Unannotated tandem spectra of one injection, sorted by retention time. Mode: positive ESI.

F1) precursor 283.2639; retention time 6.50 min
- 99.0810 / 199
- 109.1056 / 110
- 111.0852 / 204
- 117.1101 / 110
- 122.1079 / 160
- 130.0657 / 121
- 146.0607 / 447
- 147.0670 / 127
- 153.1265 / 127
- 160.0735 / 215
- 163.1038 / 221
- 168.0824 / 166
- 171.0455 / 177
- 174.0586 / 127
- 175.0654 / 342
- 176.0662 / 149
- 186.0525 / 999
- 188.0717 / 270
- 200.1125 / 110
- 200.2018 / 171
- 214.2103 / 199
- 226.1084 / 110

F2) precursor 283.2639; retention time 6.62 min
- 102.0852 / 55
- 146.0714 / 93
- 175.0609 / 371
- 186.0570 / 999
- 188.0803 / 70
- 198.0909 / 83
- 199.0712 / 68
- 200.0664 / 339
- 212.0698 / 58
- 215.0880 / 60
- 226.0972 / 55
- 268.1745 / 73

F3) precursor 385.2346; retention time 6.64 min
- 83.0919 / 80
- 149.1303 / 80
- 153.1265 / 65
- 159.0670 / 165
- 177.1596 / 75
- 183.1739 / 58
- 191.1877 / 60
- 215.1162 / 85
- 223.0884 / 70
- 223.2312 / 65
- 258.0941 / 55
- 262.2683 / 48
- 288.2146 / 65
- 313.2990 / 58
- 321.3227 / 70
- 324.3245 / 999
- 325.3266 / 388
- 326.3274 / 65
- 338.3476 / 68
- 362.1124 / 53
- 382.2958 / 125
- 383.3044 / 203

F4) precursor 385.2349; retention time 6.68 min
- 85.1026 / 51
- 125.0984 / 64
- 127.1528 / 49
- 198.1869 / 71
- 241.2667 / 66
- 265.2499 / 44
- 268.2585 / 44
- 284.2650 / 64
- 286.1732 / 129
- 287.1338 / 49
- 296.3300 / 42
- 297.2384 / 47
- 307.1694 / 47
- 312.2397 / 69
- 323.1115 / 53
- 324.3253 / 999
- 325.3169 / 117
- 330.3006 / 62
- 369.2676 / 42
- 382.3502 / 80
- 385.2374 / 49

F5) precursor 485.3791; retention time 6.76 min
- 154.0269 / 66
- 215.0600 / 69
- 244.1461 / 64
- 260.1667 / 48
- 269.2300 / 53
- 272.1979 / 79
- 331.1696 / 48
- 386.6896 / 53
- 404.3341 / 56
- 464.3834 / 102
- 482.2570 / 53
- 483.3437 / 61
- 485.3759 / 999

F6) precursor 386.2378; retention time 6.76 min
- 97.0988 / 42
- 147.1134 / 40
- 165.1534 / 48
- 167.1581 / 44
- 168.1485 / 48
- 288.2007 / 52
- 295.8690 / 40
- 296.3407 / 56
- 312.2956 / 79
- 322.3326 / 54
- 324.3239 / 999
- 325.3304 / 281
- 326.3198 / 54
- 370.2968 / 40

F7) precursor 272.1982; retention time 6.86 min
- 110.0062 / 76
- 147.0669 / 127
- 158.0556 / 93
- 159.0690 / 279
- 160.0697 / 73
- 162.0552 / 141
- 169.0754 / 68
- 172.0716 / 234
- 175.0692 / 234
- 176.0751 / 65
- 184.0750 / 127
- 186.0403 / 79
- 188.0715 / 82
- 198.0968 / 82
- 199.0982 / 79
- 201.0865 / 87
- 202.1091 / 65
- 210.0881 / 85
- 223.0977 / 76
- 260.1562 / 68
- 270.1799 / 330
- 272.2008 / 999

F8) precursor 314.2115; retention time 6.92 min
- 119.0983 / 66
- 135.0856 / 61
- 146.0575 / 253
- 163.1123 / 64
- 172.0811 / 71
- 173.0859 / 76
- 174.0585 / 61
- 175.0618 / 333
- 176.0704 / 139
- 184.0726 / 123
- 187.0508 / 61
- 188.0726 / 231
- 232.0609 / 61
- 236.1167 / 113
- 241.0987 / 71
- 260.0571 / 189
- 296.3354 / 125
- 299.0689 / 73
- 300.2323 / 76
- 312.1902 / 201
- 312.3512 / 265
- 314.2110 / 999

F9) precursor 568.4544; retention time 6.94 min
- 123.1202 / 162
- 159.0754 / 92
- 212.1077 / 76
- 271.2005 / 92
- 272.1040 / 86
- 273.1044 / 86
- 281.3498 / 125
- 283.2883 / 76
- 286.1802 / 439
- 287.1852 / 82
- 310.3013 / 102
- 311.2946 / 415
- 314.2030 / 218
- 327.3422 / 96
- 328.3116 / 76
- 368.3540 / 999
- 394.3791 / 96
- 412.3078 / 109
- 505.5600 / 115
- 515.3382 / 82
- 548.4095 / 89
- 565.3460 / 211

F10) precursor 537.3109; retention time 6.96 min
- 193.0869 / 40
- 233.1477 / 55
- 257.1013 / 36
- 258.1551 / 48
- 260.1560 / 46
- 263.1461 / 57
- 340.3257 / 61
- 360.8151 / 42
- 432.1211 / 36
- 479.2941 / 44
- 481.2917 / 46
- 494.3844 / 42
- 516.4510 / 67
- 533.8767 / 65
- 537.3097 / 999

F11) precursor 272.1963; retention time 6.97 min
- 93.0715 / 65
- 146.0671 / 62
- 147.0745 / 65
- 159.0659 / 261
- 160.0768 / 140
- 171.9831 / 39
- 172.0759 / 300
- 173.0769 / 101
- 175.0614 / 253
- 181.0833 / 59
- 184.0748 / 595
- 186.0511 / 233
- 187.0936 / 93
- 188.0692 / 112
- 190.0325 / 87
- 202.0823 / 51
- 230.1210 / 53
- 243.1608 / 115
- 270.1844 / 379
- 270.3184 / 70
- 272.1995 / 999

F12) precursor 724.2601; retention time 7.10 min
- 223.0521 / 40
- 261.1653 / 41
- 279.1210 / 83
- 349.0511 / 44
- 359.0481 / 93
- 360.0499 / 41
- 397.1127 / 40
- 413.2636 / 41
- 415.1049 / 48
- 417.1100 / 70
- 433.1136 / 53
- 627.1632 / 47
- 667.2070 / 141
- 668.2040 / 41
- 669.1990 / 98
- 683.2318 / 999
- 684.2338 / 293
- 685.2323 / 540
- 686.2260 / 177

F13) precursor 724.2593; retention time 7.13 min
- 359.0444 / 58
- 415.1069 / 60
- 667.2006 / 119
- 669.2084 / 56
- 683.2341 / 999
- 684.2414 / 265
- 685.2288 / 362
- 686.2310 / 54

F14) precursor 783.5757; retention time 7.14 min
- 223.7655 / 51
- 301.1488 / 131
- 393.2991 / 999
- 394.3005 / 174
- 395.3045 / 43
- 413.2683 / 903
- 414.2650 / 115
- 415.2892 / 60
- 655.5720 / 46

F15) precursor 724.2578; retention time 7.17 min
- 261.1551 / 49
- 288.1905 / 53
- 333.0309 / 56
- 335.0412 / 41
- 359.0361 / 56
- 361.0403 / 58
- 399.0826 / 77
- 415.1108 / 61
- 667.2055 / 94
- 668.2006 / 54
- 683.2307 / 999
- 684.2353 / 337
- 685.2299 / 430
- 686.2283 / 65

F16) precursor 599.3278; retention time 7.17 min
- 160.0818 / 14
- 172.0726 / 17
- 189.0786 / 14
- 198.0883 / 15
- 205.0015 / 21
- 259.1605 / 14
- 260.1631 / 235
- 261.1661 / 85
- 273.0864 / 19
- 286.1813 / 38
- 314.1010 / 17
- 314.2095 / 22
- 326.2108 / 15
- 329.1434 / 14
- 341.3388 / 17
- 400.2055 / 20
- 440.7780 / 21
- 442.2485 / 15
- 523.0645 / 14
- 528.7800 / 22
- 542.7813 / 15
- 599.3254 / 999

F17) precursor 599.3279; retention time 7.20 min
- 175.0620 / 10
- 258.1480 / 13
- 258.9861 / 7
- 259.1483 / 8
- 260.1643 / 129
- 261.1674 / 39
- 286.1840 / 35
- 288.1942 / 17
- 312.1947 / 10
- 314.2117 / 14
- 330.1102 / 7
- 373.1731 / 9
- 430.2428 / 7
- 453.1890 / 8
- 474.3405 / 8
- 514.7301 / 7
- 516.4380 / 10
- 517.0320 / 7
- 520.9963 / 9
- 558.4556 / 7
- 569.2775 / 8
- 599.3267 / 999

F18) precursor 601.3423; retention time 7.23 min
- 235.0572 / 9
- 260.1658 / 48
- 261.1656 / 13
- 286.1784 / 30
- 288.1954 / 14
- 300.0838 / 12
- 309.1279 / 8
- 314.2059 / 11
- 323.7538 / 8
- 599.3268 / 184
- 601.3423 / 999

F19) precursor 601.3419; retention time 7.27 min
- 151.0747 / 55
- 186.0665 / 73
- 229.0975 / 31
- 268.1433 / 58
- 272.1979 / 40
- 286.1756 / 44
- 287.1737 / 45
- 290.1084 / 39
- 307.1132 / 45
- 309.1272 / 36
- 326.1660 / 31
- 329.0850 / 44
- 330.1330 / 60
- 381.2066 / 40
- 505.2783 / 47
- 506.2899 / 70
- 537.3787 / 39
- 565.3748 / 32
- 599.3340 / 175
- 599.4819 / 29
- 601.3399 / 999

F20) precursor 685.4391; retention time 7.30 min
- 685.1528 / 6
- 685.4359 / 999

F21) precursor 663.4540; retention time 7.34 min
- 307.1049 / 46
- 327.0841 / 97
- 383.1405 / 312
- 384.1458 / 91
- 439.2025 / 534
- 440.2059 / 241
- 495.2660 / 747
- 496.2648 / 295
- 497.2736 / 88
- 551.3273 / 999
- 552.3328 / 220
- 553.3314 / 77
- 607.3914 / 234
- 608.4011 / 153

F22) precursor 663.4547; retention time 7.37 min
- 147.1215 / 44
- 251.0471 / 82
- 307.1065 / 81
- 327.0777 / 113
- 363.1638 / 48
- 383.1365 / 405
- 384.1472 / 174
- 439.2030 / 877
- 440.2055 / 160
- 495.2627 / 999
- 496.2690 / 276
- 497.2748 / 64
- 551.3284 / 875
- 552.3303 / 280
- 553.3333 / 114
- 607.3887 / 366
- 608.3979 / 119

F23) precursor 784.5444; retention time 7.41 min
- 122.0965 / 999
- 123.0971 / 64
- 255.1530 / 46
- 439.2032 / 109
- 495.2480 / 90
- 551.3229 / 117
- 552.3292 / 56
- 607.3840 / 96

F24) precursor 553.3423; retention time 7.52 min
- 159.0752 / 44
- 198.0972 / 67
- 259.1604 / 67
- 260.1635 / 115
- 286.1812 / 55
- 310.1371 / 48
- 385.1499 / 55
- 421.1815 / 46
- 441.2092 / 78
- 473.7575 / 55
- 485.3989 / 46
- 495.3357 / 51
- 497.2801 / 999
- 498.2812 / 627
- 499.2636 / 117
- 499.4204 / 73
- 510.3144 / 46
- 515.3598 / 64
- 550.3062 / 55
- 550.6300 / 266
- 551.4698 / 48
- 551.6293 / 94

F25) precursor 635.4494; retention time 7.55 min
- 149.1379 / 41
- 248.2062 / 38
- 251.1774 / 55
- 295.1893 / 45
- 306.1530 / 41
- 333.3187 / 41
- 431.0883 / 41
- 509.2951 / 103
- 533.9062 / 38
- 537.3878 / 41
- 567.4829 / 62
- 575.3756 / 43
- 577.6560 / 60
- 631.0933 / 65
- 631.4296 / 41
- 633.3210 / 34
- 633.4489 / 105
- 635.4481 / 999

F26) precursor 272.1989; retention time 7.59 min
- 129.0716 / 66
- 159.0670 / 601
- 162.0715 / 76
- 172.0743 / 179
- 173.0854 / 71
- 175.0597 / 331
- 184.0748 / 351
- 185.0803 / 167
- 186.0605 / 79
- 188.0716 / 179
- 189.0694 / 76
- 193.0694 / 52
- 198.0913 / 167
- 199.0849 / 56
- 200.0715 / 86
- 236.9003 / 56
- 270.1830 / 643
- 272.2004 / 999

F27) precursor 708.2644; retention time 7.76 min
- 299.0230 / 107
- 317.0345 / 78
- 333.0542 / 73
- 383.0823 / 65
- 399.0893 / 53
- 433.1162 / 82
- 651.2051 / 195
- 652.2042 / 41
- 653.1923 / 71
- 667.2333 / 999
- 667.7391 / 55
- 668.2364 / 378
- 668.7344 / 48
- 669.2281 / 521
- 670.2366 / 142
- 671.2155 / 64
- 685.2449 / 72

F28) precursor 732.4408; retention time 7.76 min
- 55.9504 / 98
- 158.0552 / 113
- 159.0745 / 91
- 162.1522 / 91
- 184.0774 / 117
- 185.1216 / 154
- 192.1577 / 91
- 238.1570 / 88
- 258.1479 / 217
- 288.8752 / 101
- 403.1877 / 164
- 416.1714 / 98
- 452.1911 / 117
- 470.1935 / 167
- 523.3827 / 95
- 526.2640 / 779
- 527.2606 / 246
- 553.3883 / 104
- 658.3452 / 129
- 676.3677 / 221
- 677.3674 / 113
- 732.4350 / 999

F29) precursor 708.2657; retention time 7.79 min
- 204.0808 / 116
- 245.0139 / 116
- 299.0247 / 210
- 301.0231 / 158
- 319.0251 / 161
- 333.0691 / 284
- 341.1035 / 116
- 367.2986 / 113
- 383.0883 / 122
- 405.0109 / 113
- 433.1157 / 110
- 478.1522 / 155
- 479.0798 / 135
- 525.2391 / 116
- 611.1752 / 129
- 651.2126 / 177
- 653.2020 / 113
- 667.2401 / 999
- 668.2395 / 290
- 669.2306 / 628
- 670.2343 / 216
- 671.2047 / 148

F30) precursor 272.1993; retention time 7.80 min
- 106.8935 / 51
- 146.0620 / 65
- 147.0596 / 57
- 159.0679 / 336
- 160.0709 / 57
- 172.0715 / 212
- 173.0781 / 156
- 174.0936 / 40
- 175.0671 / 87
- 176.0672 / 49
- 184.0752 / 230
- 185.0851 / 229
- 186.0661 / 158
- 188.0721 / 38
- 189.0874 / 40
- 199.0944 / 38
- 255.0826 / 61
- 270.1870 / 394
- 272.1985 / 999

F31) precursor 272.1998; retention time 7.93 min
- 81.0707 / 109
- 96.9229 / 63
- 116.0500 / 86
- 147.0636 / 116
- 159.0681 / 513
- 170.0629 / 66
- 171.0618 / 99
- 172.0804 / 116
- 173.0769 / 89
- 175.0636 / 238
- 184.0766 / 645
- 185.0782 / 245
- 186.0791 / 185
- 186.1532 / 106
- 188.0714 / 83
- 197.0842 / 89
- 199.0847 / 76
- 270.1788 / 261
- 272.2000 / 999

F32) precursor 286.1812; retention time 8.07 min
- 129.0502 / 37
- 146.0613 / 159
- 147.0667 / 113
- 148.0661 / 39
- 158.0629 / 39
- 159.0659 / 139
- 162.0562 / 83
- 174.0619 / 35
- 175.0619 / 480
- 176.0644 / 79
- 186.0585 / 505
- 187.0707 / 41
- 188.0767 / 118
- 198.0884 / 85
- 200.0670 / 56
- 201.0780 / 167
- 202.0933 / 55
- 212.0744 / 55
- 214.0895 / 45
- 230.1218 / 43
- 260.1878 / 35
- 286.1839 / 999

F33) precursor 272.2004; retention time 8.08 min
- 141.8884 / 55
- 145.0337 / 67
- 147.0673 / 62
- 159.0686 / 277
- 161.0754 / 53
- 170.0636 / 48
- 172.0776 / 191
- 173.0775 / 62
- 175.0621 / 339
- 175.1381 / 48
- 183.0708 / 65
- 184.0749 / 215
- 185.0944 / 48
- 186.0896 / 53
- 188.0633 / 127
- 220.0338 / 55
- 270.1892 / 265
- 272.2007 / 999

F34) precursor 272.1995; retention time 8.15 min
- 89.0394 / 124
- 147.0668 / 146
- 158.0555 / 119
- 159.0679 / 999
- 160.0753 / 124
- 162.0552 / 119
- 172.0784 / 575
- 174.0594 / 137
- 175.0630 / 358
- 184.0720 / 681
- 185.0814 / 97
- 186.0634 / 265
- 188.0715 / 111
- 200.0663 / 102
- 201.0835 / 155
- 202.0818 / 115
- 214.1168 / 97
- 240.1190 / 88
- 243.1808 / 84
- 244.1658 / 124
- 259.1906 / 102
- 270.1863 / 742

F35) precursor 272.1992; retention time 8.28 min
- 92.8566 / 55
- 146.0640 / 73
- 148.0815 / 70
- 158.0638 / 88
- 159.0671 / 333
- 160.0678 / 148
- 162.0717 / 73
- 172.0719 / 148
- 174.0513 / 68
- 175.0619 / 174
- 176.0585 / 62
- 184.0715 / 403
- 185.0855 / 68
- 186.0493 / 140
- 223.8222 / 99
- 242.1783 / 57
- 270.1886 / 375
- 272.2008 / 999

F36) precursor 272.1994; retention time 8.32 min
- 104.0457 / 56
- 130.0654 / 53
- 159.0681 / 203
- 160.0651 / 81
- 162.0469 / 63
- 172.0705 / 188
- 173.0768 / 101
- 174.0508 / 58
- 175.0614 / 61
- 184.0761 / 140
- 185.0761 / 193
- 186.0627 / 284
- 188.0752 / 71
- 200.0751 / 86
- 201.1404 / 58
- 270.1869 / 251
- 272.1992 / 999

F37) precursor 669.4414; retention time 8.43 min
- 159.0588 / 84
- 226.1451 / 78
- 226.9508 / 163
- 280.6970 / 102
- 286.1698 / 75
- 311.2863 / 148
- 343.7918 / 55
- 450.8706 / 81
- 581.5078 / 73
- 632.4713 / 55
- 633.3372 / 58
- 667.4622 / 52
- 669.4405 / 999

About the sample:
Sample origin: Pseudomonas aeruginosa
Instrument: microTOF LC
Study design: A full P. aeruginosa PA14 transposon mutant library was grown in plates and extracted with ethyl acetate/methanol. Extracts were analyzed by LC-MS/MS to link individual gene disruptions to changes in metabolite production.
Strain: PA14
Genotype: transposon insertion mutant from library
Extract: ethyl acetate/methanol
Data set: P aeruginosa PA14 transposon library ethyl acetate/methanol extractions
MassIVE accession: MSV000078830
